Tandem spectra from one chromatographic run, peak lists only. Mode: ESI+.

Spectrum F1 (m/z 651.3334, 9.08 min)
337.1016 1000
651.3362 709
338.1016 255
309.2764 158
595.2692 158
596.2821 120
310.2796 81
595.3093 78
649.3682 70
251.1321 68

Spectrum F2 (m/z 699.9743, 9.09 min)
699.9774 1000
447.2909 434
186.1222 341
425.1420 305
233.1705 299
389.2491 275
563.3820 236
621.4198 215
369.0784 214
117.0886 214

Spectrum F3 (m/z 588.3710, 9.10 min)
237.0021 1000
255.0124 574
209.0072 504
165.0154 182
311.0735 166
190.9977 132
238.0070 122
441.3154 83
585.4349 82
289.1554 77

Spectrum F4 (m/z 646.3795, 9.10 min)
643.3961 1000
267.0137 670
313.0179 438
644.4047 390
365.1392 340
323.0856 277
369.0756 251
285.0272 207
248.9981 194
239.0194 191

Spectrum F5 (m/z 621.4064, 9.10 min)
621.4069 1000
337.0996 473
357.2574 440
239.0201 349
323.1505 347
567.2839 276
618.4055 256
193.0089 255
257.0270 220
313.2353 220

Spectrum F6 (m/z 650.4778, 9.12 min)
337.1042 1000
338.1052 162
203.1291 113
117.0907 99
365.1381 89
233.1741 87
648.4504 64
377.2502 57
221.1526 55
509.4597 53

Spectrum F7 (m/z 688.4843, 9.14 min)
685.4767 1000
117.0894 831
651.4409 713
481.3566 578
99.0808 555
233.1763 532
482.3586 499
389.2558 468
686.4698 442
447.2958 439

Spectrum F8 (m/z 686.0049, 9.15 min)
133.0859 1000
369.0803 755
227.1240 659
233.1726 635
177.1112 509
175.1315 496
117.0936 461
424.3229 443
571.3938 421
505.3260 416

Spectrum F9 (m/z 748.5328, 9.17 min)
184.0731 1000
745.4536 127
133.0865 102
746.4815 91
415.2410 89
149.0587 80
185.0772 76
337.0959 70
157.1022 68
591.3529 62

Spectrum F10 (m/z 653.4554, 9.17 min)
337.1022 1000
278.9893 436
338.1022 367
335.0521 280
391.1142 239
653.4642 234
651.3694 221
651.4351 198
409.1229 185
637.3824 153

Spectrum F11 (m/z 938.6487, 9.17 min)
595.3431 1000
596.3450 459
283.2581 127
921.6212 98
597.3646 85
325.1958 70
595.2288 59
410.2072 56
623.3538 53
261.1148 52

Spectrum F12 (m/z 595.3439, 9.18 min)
595.3441 1000
539.2793 133
465.2063 37
483.2158 36
540.2866 35
257.0267 23
259.0316 22
297.2729 21
258.0299 18
409.1430 16

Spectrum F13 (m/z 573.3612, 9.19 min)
257.0270 1000
239.0167 245
211.0227 233
183.0270 152
165.0174 97
258.0304 74
171.0280 59
571.3292 51
139.0415 48
275.0367 46

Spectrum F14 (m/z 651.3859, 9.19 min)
278.9886 1000
337.1057 355
232.9824 257
353.0648 256
409.1259 241
335.0531 193
207.0036 189
296.9963 168
279.9903 167
250.9971 138

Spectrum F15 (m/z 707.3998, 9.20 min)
707.3984 1000
365.1319 548
705.3846 464
317.0050 358
357.2654 201
391.0834 188
323.0863 173
651.3275 164
705.4673 158
687.4751 157

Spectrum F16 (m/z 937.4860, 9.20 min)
595.3454 1000
596.3495 373
921.6349 171
937.4722 133
283.2636 117
597.3533 84
935.5496 81
934.6412 77
177.1144 75
127.1125 69

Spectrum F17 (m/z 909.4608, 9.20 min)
595.3440 1000
596.3504 352
907.5666 108
673.3590 65
125.0962 64
597.3308 54
191.1073 45
907.4925 44

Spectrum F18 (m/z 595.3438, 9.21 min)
595.3445 1000
539.2802 190
593.3318 160
537.2675 83
465.2078 50
483.2205 35
258.0343 31
167.0301 27
540.2876 26
463.1943 25

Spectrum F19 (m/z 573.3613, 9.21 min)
257.0270 1000
171.0290 549
211.0241 247
183.0269 236
239.0174 203
243.0168 195
167.0316 168
165.0195 122
240.0169 86
93.0696 79

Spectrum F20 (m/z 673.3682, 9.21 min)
673.3693 1000
407.2027 383
617.3062 75
251.1232 75
279.1230 69
543.2333 62
408.2024 53
499.2418 44
618.3117 42
333.1319 35

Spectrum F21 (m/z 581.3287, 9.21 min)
581.3276 1000
479.2646 215
407.2051 143
169.1232 113
481.2758 106
525.2585 101
579.4172 89
341.1020 54
305.1346 54
262.9901 54

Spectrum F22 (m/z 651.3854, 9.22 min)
278.9898 1000
337.1044 345
232.9827 243
353.0550 167
335.0504 138
279.9919 132
250.9949 132
260.9828 131
297.0007 116
207.0034 95

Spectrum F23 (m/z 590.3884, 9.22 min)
257.0291 1000
209.0066 410
237.0034 350
255.0126 332
239.0175 163
537.2632 153
211.0204 123
481.1994 74
190.9983 74
265.0668 72

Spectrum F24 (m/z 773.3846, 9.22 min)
773.3822 1000
184.0714 341
717.3400 92
315.0975 90
337.1048 85
499.2459 81
195.0044 77
431.1060 69
527.2534 64
487.1666 64

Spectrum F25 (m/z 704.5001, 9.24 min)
542.4427 1000
540.4597 783
541.4589 296
522.4515 296
184.0728 291
351.0724 278
365.1338 219
543.4446 219
524.4295 184
156.1065 180

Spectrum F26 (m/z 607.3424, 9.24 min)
607.3468 1000
605.3288 263
549.2643 120
495.2128 116
551.2832 92
412.3665 53
110.1105 50
289.0461 49
405.2141 49
465.0946 49

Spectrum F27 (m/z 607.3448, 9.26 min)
607.3455 1000
551.2836 243
605.3311 239
605.4022 207
133.0990 125
493.2004 122
178.1328 95
109.0989 93
552.2824 87
178.0195 85

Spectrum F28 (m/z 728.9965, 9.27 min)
728.9988 1000
175.1327 499
117.0904 395
447.2886 304
233.1728 259
389.2519 240
726.5096 186
505.3333 171
186.1235 154
133.0868 147

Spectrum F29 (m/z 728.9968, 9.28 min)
728.9983 1000
175.1328 425
447.2887 338
117.0896 298
505.3324 255
563.3862 252
186.1249 250
389.2528 241
726.4697 227
726.0223 212

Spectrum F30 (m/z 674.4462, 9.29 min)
323.0753 1000
305.0660 802
407.2012 761
277.0713 643
379.1447 557
295.0803 351
333.1277 244
351.1415 237
305.1391 215
324.0737 204

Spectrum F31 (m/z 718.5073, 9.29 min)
556.4559 1000
557.4630 344
184.0715 193
233.1701 168
117.0902 157
715.4422 144
447.2874 125
175.1287 124
389.2410 102
701.4789 97

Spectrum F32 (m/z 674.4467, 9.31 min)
305.0638 1000
323.0779 688
407.2022 469
277.0699 377
379.1374 349
671.4854 242
435.1949 228
249.0751 213
279.1239 181
351.1460 159

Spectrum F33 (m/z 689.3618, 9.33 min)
689.3615 1000
479.2596 498
497.2665 340
687.4154 220
687.4825 154
633.3056 140
423.1993 113
184.0736 94
480.2661 90
219.0639 79

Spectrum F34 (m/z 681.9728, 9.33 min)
679.4011 1000
680.4057 673
401.2169 231
271.0811 200
457.2807 195
345.1553 190
365.1348 174
215.0188 153
402.2182 146
337.1019 142

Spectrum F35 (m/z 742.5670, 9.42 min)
311.2946 1000
260.2356 337
184.0709 327
312.3007 242
560.5005 236
243.2060 223
133.0861 204
291.2280 176
227.1978 145
218.1235 128

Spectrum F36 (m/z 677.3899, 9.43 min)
677.3857 1000
365.1335 832
227.1288 503
175.0975 435
323.0712 378
401.2084 353
383.2086 269
675.3598 253
184.0711 241
213.1101 237

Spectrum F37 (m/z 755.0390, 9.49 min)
175.1325 1000
233.1717 696
117.0913 652
722.5536 453
621.4181 427
447.2902 416
291.2171 412
215.1467 409
389.2458 409
115.0728 394

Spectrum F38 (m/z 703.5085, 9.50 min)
423.1288 1000
424.1317 606
321.0571 562
367.0658 561
377.1204 482
701.5223 384
479.1928 346
117.0914 304
184.0735 262
553.2605 250

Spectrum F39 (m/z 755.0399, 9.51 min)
117.0917 1000
175.1326 862
233.1739 759
447.2893 460
291.2162 434
244.1626 354
186.1225 330
215.1445 327
157.1241 295
389.2492 295

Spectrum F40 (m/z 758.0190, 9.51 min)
758.0257 1000
184.0722 655
755.5576 428
117.0925 407
233.1730 404
722.5544 378
447.2900 356
215.1443 349
505.3391 313
621.4238 245

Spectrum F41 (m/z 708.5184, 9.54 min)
706.3840 1000
705.3796 810
291.2181 575
184.0708 503
233.1698 438
117.0956 335
453.3024 287
391.1149 285
366.1325 270
706.5158 268

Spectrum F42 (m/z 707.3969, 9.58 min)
707.3979 1000
651.3331 167
652.3388 68
577.2603 58
705.3829 43
578.2614 25
505.2734 24
295.0077 22
521.1968 22
313.0191 20

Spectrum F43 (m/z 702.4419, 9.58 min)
295.0074 1000
313.0172 803
369.0796 246
267.0116 235
249.0011 221
223.0217 217
314.0212 165
296.0096 157
425.1424 128
276.9965 83

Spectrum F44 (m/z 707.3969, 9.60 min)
707.3958 1000
651.3386 182
652.3353 64
577.2628 51
705.3926 46
705.4714 33
313.0143 31
505.2808 28
315.0240 25
704.4901 25

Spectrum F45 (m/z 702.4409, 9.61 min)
295.0080 1000
313.0181 649
296.0098 244
223.0229 174
369.0805 160
249.0047 140
267.0138 130
276.9985 82
310.9992 75
315.0246 65

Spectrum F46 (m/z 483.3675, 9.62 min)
107.0846 1000
481.3617 897
164.0092 678
121.1187 603
122.1041 576
238.1694 534
330.1349 534
480.3448 534
191.1433 493
151.1106 473

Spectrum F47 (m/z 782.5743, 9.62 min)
184.0736 1000
779.4603 383
780.4716 246
780.5436 202
146.9817 194
723.4846 140
251.2026 113
782.5657 99
198.2225 97
159.1189 94

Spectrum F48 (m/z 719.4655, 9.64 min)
719.4698 1000
333.0345 677
184.0730 657
667.3304 620
525.2618 476
293.0681 382
321.0622 362
367.1391 335
311.0773 318
368.1380 315

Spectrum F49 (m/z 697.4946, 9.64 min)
695.3969 1000
415.2301 122
227.1257 121
695.4874 108
694.4528 78
233.1705 75
244.1654 63
397.2233 62
593.3340 58
197.1500 56

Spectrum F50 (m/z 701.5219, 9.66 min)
425.1432 1000
313.0190 809
369.0793 694
481.2053 531
295.0070 405
509.2734 182
537.2709 171
323.0742 161
426.1459 159
611.3419 146

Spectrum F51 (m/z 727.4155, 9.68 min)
727.4114 1000
725.3992 234
724.3941 152
671.3466 126
724.4745 99
723.4067 84
724.9695 78
725.4633 66
653.3246 60
433.2599 56

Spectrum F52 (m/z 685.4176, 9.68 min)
297.0231 1000
315.0331 514
295.0087 311
223.0210 307
251.0185 224
313.0147 196
248.9994 178
369.0866 162
267.0116 150
225.0408 128

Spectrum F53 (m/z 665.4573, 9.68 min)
665.4578 1000
663.4097 966
663.4838 589
95.0929 178
505.3593 127
227.1228 126
599.4202 125
325.1885 115
409.2106 115
189.1140 113

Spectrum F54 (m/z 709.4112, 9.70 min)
709.4120 1000
707.3962 341
653.3480 97
651.3350 53
579.2733 46
654.3500 28
652.3365 23
297.0196 21
523.2162 19
577.2667 19

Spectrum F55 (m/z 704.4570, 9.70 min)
315.0332 1000
297.0237 871
295.0076 249
313.0176 173
651.3342 137
371.0932 133
316.0367 123
225.0376 122
298.0270 120
427.1584 95

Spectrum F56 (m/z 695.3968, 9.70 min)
695.3925 1000
693.4524 98
691.4855 85
593.3231 83
115.0748 77
133.0868 68
211.0949 60
693.5005 57
621.3126 56
692.4930 52

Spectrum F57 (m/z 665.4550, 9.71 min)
665.4545 1000
663.4747 522
663.4069 401
599.4221 331
600.4200 162
211.0908 114
505.3432 105
477.3640 99
455.3693 98
435.2505 76

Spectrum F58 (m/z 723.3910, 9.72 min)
723.3902 1000
667.3265 180
668.3340 78
611.2665 48
721.4142 41
333.0340 28
337.1016 24
593.2520 22
424.2032 16
612.2782 15

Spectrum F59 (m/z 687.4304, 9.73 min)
297.0237 1000
315.0320 900
225.0366 180
313.0157 124
316.0359 115
298.0263 104
251.0173 103
371.0951 101
295.0032 100
179.0354 90

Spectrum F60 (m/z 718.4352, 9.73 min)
423.2002 1000
323.1476 457
497.2718 345
397.2236 239
367.1383 217
267.0837 205
525.2667 204
239.0913 203
293.0634 194
424.2007 171

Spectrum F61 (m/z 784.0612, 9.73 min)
393.2971 1000
413.2666 418
233.1731 376
175.1313 288
117.0905 211
447.2946 159
394.3014 148
414.2678 134
563.3741 89
505.3304 87

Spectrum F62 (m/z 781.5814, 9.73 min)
393.2939 1000
413.2642 266
175.1333 182
779.4506 169
233.1723 152
291.2157 106
407.3052 95
394.2934 88
505.3312 79
157.1192 77

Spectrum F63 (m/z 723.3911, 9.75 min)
723.3902 1000
667.3310 176
721.4114 93
668.3366 92
337.1015 76
611.2596 52
333.0336 51
621.3350 38
413.2638 37
184.0718 29

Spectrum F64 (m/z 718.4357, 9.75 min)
423.1982 1000
497.2729 358
323.1487 314
397.2156 292
295.1516 195
367.1361 185
239.0896 181
525.2661 166
325.1971 162
293.0614 160

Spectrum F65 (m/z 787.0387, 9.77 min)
787.0387 1000
784.5684 268
505.3318 244
291.2150 226
117.0901 217
784.0609 204
389.2518 188
273.1859 182
215.1463 180
447.2888 180

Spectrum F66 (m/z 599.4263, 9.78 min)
599.4264 1000
315.0891 77
180.1089 75
243.1714 70
149.1362 68
175.1104 66
175.0892 60
251.0526 58
179.0629 57
89.0523 57

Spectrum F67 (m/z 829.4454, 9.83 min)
829.4434 1000
827.5533 170
827.6004 163
171.1420 133
315.0990 130
407.2109 130
483.3877 112
795.6207 110
827.4795 102
826.5953 94

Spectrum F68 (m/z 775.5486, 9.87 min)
184.0730 1000
186.1221 970
773.5726 919
683.3848 771
175.1313 704
773.4862 666
117.0924 571
215.1456 539
609.3286 504
389.2544 490

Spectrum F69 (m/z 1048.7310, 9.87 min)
1045.7477 1000
1046.2555 816
1048.7228 765
1046.7661 508
1045.2515 413
117.0930 323
679.4631 302
477.3394 258
447.3026 242
853.5850 233

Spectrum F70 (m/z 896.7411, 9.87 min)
283.2621 1000
896.7402 450
284.2699 380
133.0900 149
483.3847 109
329.3041 107
893.6424 101
227.1336 100
313.2025 99
877.5864 86

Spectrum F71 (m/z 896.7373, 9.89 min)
283.2611 1000
896.7352 469
284.2646 235
175.1338 177
291.2263 153
893.4720 130
221.1355 116
327.2001 115
233.1717 113
893.5379 93

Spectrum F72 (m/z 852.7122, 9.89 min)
283.2607 1000
852.7133 279
284.2665 189
199.1343 112
291.2144 90
184.0728 81
380.9984 73
217.1947 66
785.5422 58
184.0926 57

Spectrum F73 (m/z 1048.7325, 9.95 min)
1045.7495 1000
1045.2592 507
1048.7336 490
1046.7633 456
1046.2397 408
117.0892 319
233.1736 266
157.1203 228
505.3365 210
621.4196 185

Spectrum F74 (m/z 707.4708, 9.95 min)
707.4714 1000
365.1279 373
467.3002 212
563.3702 209
705.4847 192
409.2616 160
291.2223 147
679.4609 136
380.2386 134
409.7757 132

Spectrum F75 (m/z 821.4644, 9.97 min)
821.4612 1000
819.6138 211
819.5328 137
423.3297 101
223.1324 92
817.5201 90
259.2036 79
184.0707 76
206.1398 68
253.1255 67

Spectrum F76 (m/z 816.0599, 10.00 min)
816.0649 1000
813.6321 495
813.5739 392
215.1416 274
813.0789 264
302.2063 221
447.2947 217
389.2508 196
291.2113 193
539.2029 184

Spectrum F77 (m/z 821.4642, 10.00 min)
821.4620 1000
819.5670 220
184.0727 131
133.0829 114
295.2123 113
819.5109 112
817.5809 105
737.5026 103
395.3630 102
277.2040 100

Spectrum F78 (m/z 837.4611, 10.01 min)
837.4570 1000
309.2777 340
835.5975 161
735.3949 139
183.2099 112
835.4479 102
309.2258 92
310.2813 91
707.4049 89
278.2161 79

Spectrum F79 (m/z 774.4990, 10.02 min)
772.0137 1000
771.5117 896
184.0726 619
349.0516 539
772.5206 351
321.0575 216
479.1926 200
771.6153 194
293.0656 181
772.5798 181

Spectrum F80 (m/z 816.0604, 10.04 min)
816.0593 1000
813.5880 330
186.1240 266
813.6322 239
215.1443 236
814.0872 201
447.2950 199
505.3351 198
117.0906 179
563.3757 177

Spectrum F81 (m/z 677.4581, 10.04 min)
677.4599 1000
365.1339 458
674.5267 198
337.1039 194
421.2212 149
505.3537 135
674.4839 135
283.2625 134
366.1460 123
155.1159 100

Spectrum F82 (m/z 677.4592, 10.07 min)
677.4571 1000
365.1360 455
337.1046 230
674.5187 210
675.5073 148
505.3468 145
489.3520 102
283.2549 100
421.2209 93
199.1644 90

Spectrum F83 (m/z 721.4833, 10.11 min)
721.4887 1000
283.2618 474
533.3850 128
534.3796 116
435.2906 90
227.1294 89
185.0790 87
719.4481 72
284.2620 70
718.4879 65

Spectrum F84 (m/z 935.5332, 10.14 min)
933.5138 1000
935.5323 951
933.8027 172
933.6268 169
233.1753 157
471.3231 130
931.5244 111
127.0049 101
265.1322 101
489.0822 100

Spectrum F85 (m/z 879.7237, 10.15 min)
451.3530 1000
469.3649 406
452.3538 395
309.2780 365
470.3650 229
310.2810 113
879.7238 109
117.0904 74
877.6447 70
291.2321 55

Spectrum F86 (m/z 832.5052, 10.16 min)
537.2643 1000
309.2758 619
639.3366 619
481.2092 383
640.3424 335
435.2007 301
538.2735 239
829.6089 222
563.2795 184
583.2704 183

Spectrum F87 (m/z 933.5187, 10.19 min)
933.5208 1000
931.4926 111
930.6947 101
928.7307 97
309.2762 90
931.5507 86
101.0961 81
521.1212 81
931.6733 79
879.4724 78

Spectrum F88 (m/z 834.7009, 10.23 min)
309.2778 1000
310.2809 227
834.6958 223
537.2646 217
639.3370 116
133.0869 108
117.0869 103
781.4109 103
538.2702 103
437.2094 93

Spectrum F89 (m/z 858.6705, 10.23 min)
858.6642 1000
115.0754 200
855.7218 199
293.2051 192
275.1970 186
283.2616 163
117.0926 161
599.4526 160
215.1614 149
447.3023 146

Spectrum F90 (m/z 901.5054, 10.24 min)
901.5055 1000
283.2603 94
899.6758 47
403.0695 39
199.1717 38
284.2486 34
495.1451 34
898.6734 34
897.6807 31
421.0665 30

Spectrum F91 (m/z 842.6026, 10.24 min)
157.1215 1000
840.6439 864
244.1655 861
839.6597 702
175.1293 636
842.6097 598
233.1777 571
273.1832 523
117.0912 514
291.2175 480

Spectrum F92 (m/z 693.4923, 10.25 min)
693.4938 1000
691.4788 235
409.2183 85
690.4771 75
399.3029 74
143.1038 62
533.3782 62
175.1295 59
691.5697 58
506.3792 52

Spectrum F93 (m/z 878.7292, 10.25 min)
309.2784 1000
310.2765 208
507.1269 188
563.1834 187
433.0584 111
619.2445 110
394.9986 107
451.0573 105
233.1749 97
875.5891 95

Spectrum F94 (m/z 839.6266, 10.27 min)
175.1329 1000
233.1767 938
117.0904 848
837.4625 848
291.2168 659
157.1245 517
389.2498 477
186.1237 438
407.2996 409
215.1422 394

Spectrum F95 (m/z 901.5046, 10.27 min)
901.5067 1000
898.6736 66
897.7431 64
897.6586 53
897.5856 51
376.9934 46
437.0607 36
197.1176 35
899.5412 35
661.3263 34

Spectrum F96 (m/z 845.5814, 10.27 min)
845.5793 1000
842.1124 724
842.5936 447
843.1033 423
843.6124 387
563.3719 384
273.1843 380
389.2512 379
233.1744 372
186.1260 331

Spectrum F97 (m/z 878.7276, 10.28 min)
309.2761 1000
878.7298 467
507.1148 319
376.9871 189
353.2975 169
310.2891 162
563.1859 159
451.0696 150
117.0895 146
394.9997 137

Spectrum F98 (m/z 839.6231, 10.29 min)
175.1326 1000
233.1735 961
839.6332 806
291.2142 684
117.0919 658
244.1638 485
837.4584 404
389.2486 378
186.1223 338
159.1373 336

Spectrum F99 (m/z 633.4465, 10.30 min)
633.4523 1000
211.0908 294
631.4507 179
445.3394 129
630.4843 100
351.2433 74
507.4386 72
410.2642 71
463.3516 71
395.3627 70

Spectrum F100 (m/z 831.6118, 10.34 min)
829.6326 1000
517.3890 758
157.1236 581
115.0744 564
175.1352 541
309.2776 513
117.0902 413
233.1824 371
483.3521 329
184.0689 300

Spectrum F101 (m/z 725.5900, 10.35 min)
725.5821 1000
175.1319 171
723.5738 164
723.4799 131
164.0062 124
469.3170 120
283.2634 113
621.4223 110
389.2426 107
679.4623 105

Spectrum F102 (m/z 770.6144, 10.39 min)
770.6189 1000
131.0843 136
284.2728 129
199.1669 126
260.2408 120
243.2036 119
768.5544 110
631.5429 101
392.3538 101
285.2681 92

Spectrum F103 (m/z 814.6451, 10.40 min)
814.6477 1000
184.0700 467
811.6062 221
199.1708 212
283.2596 186
115.0735 182
137.0959 181
533.4308 181
169.1200 171
365.1349 167

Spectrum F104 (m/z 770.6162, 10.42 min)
770.6204 1000
201.1638 161
284.2685 139
199.1661 138
260.2381 138
146.9711 120
195.0034 119
768.5952 119
109.1018 117
283.2548 109

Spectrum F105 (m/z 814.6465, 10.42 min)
814.6466 1000
365.1302 140
283.2671 133
277.2119 124
175.1349 103
199.1671 102
811.6382 98
284.2788 94
157.1214 91
309.2788 88

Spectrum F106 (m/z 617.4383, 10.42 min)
617.4449 1000
333.1664 529
615.4670 175
615.4261 171
335.1818 92
85.1030 91
269.2502 80
125.0199 74
317.2065 72
411.3548 71

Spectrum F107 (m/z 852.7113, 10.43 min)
283.2617 1000
852.7102 343
284.2691 91
117.0903 61
849.6487 51
175.1279 51
509.3853 49
195.1203 47
850.5023 45
151.0919 44

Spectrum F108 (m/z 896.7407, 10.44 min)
283.2621 1000
284.2633 323
896.7477 191
893.6364 91
233.1770 88
117.0896 76
892.5587 66
825.5847 65
175.1322 63
853.5957 63

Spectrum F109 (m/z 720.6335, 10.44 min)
283.2611 1000
720.6383 409
284.2625 299
115.0756 249
717.5004 204
175.1298 171
233.1734 163
409.2787 140
262.1907 125
521.4068 109

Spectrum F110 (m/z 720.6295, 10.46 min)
283.2617 1000
720.6384 835
233.1770 251
505.3281 188
115.0728 186
302.2019 166
133.0844 147
157.1043 140
185.1143 136
718.4949 124

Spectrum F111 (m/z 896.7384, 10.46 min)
283.2652 1000
896.7393 523
284.2646 184
893.5164 145
183.2166 117
894.5833 97
227.2350 90
214.1346 78
133.0851 70
175.1331 70

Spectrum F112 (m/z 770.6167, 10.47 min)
770.6164 1000
199.1662 222
184.0780 144
408.3753 113
275.2012 100
185.1499 97
768.5313 91
531.3757 89
767.5477 86
403.3096 82

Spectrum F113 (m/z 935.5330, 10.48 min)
935.5337 1000
913.5269 88
315.2289 85
933.6401 85
503.3371 81
933.6789 80
933.5467 74
181.0912 70
931.7204 70
143.1064 69

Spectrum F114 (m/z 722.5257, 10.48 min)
283.2596 1000
720.6359 606
284.2661 414
233.1730 399
117.0897 372
175.1314 337
389.2548 294
720.5385 238
184.0726 233
291.2136 198

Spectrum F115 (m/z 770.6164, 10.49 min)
770.6180 1000
184.0727 190
768.5737 159
767.4676 99
767.5913 96
767.6229 94
727.1727 78
359.2582 75
706.1592 75
289.1878 73

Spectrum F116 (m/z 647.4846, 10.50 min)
647.4833 1000
337.1042 243
361.1973 170
645.4896 141
335.1790 116
391.2470 113
321.2301 93
644.4617 93
380.7488 82
164.9230 78

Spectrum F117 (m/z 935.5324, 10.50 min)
935.5291 1000
933.7783 80
933.5417 72
931.6108 70
653.3303 63
337.0905 61
411.0201 58
575.3262 56
815.5402 54
349.2578 54

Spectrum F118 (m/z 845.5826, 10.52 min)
845.5793 1000
842.5923 480
244.1617 445
843.1027 415
843.5992 415
186.1225 400
175.1316 316
389.2512 313
563.3798 266
117.0906 258

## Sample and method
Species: Homo sapiens
Mass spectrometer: maXis
Study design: Swab samples from pediatric cystic fibrosis patients were profiled by LC-MS/MS for metabolomics.
Clinical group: pediatric cystic fibrosis
Method: maXis LC-MS/MS
Project: Pediatric CF samples
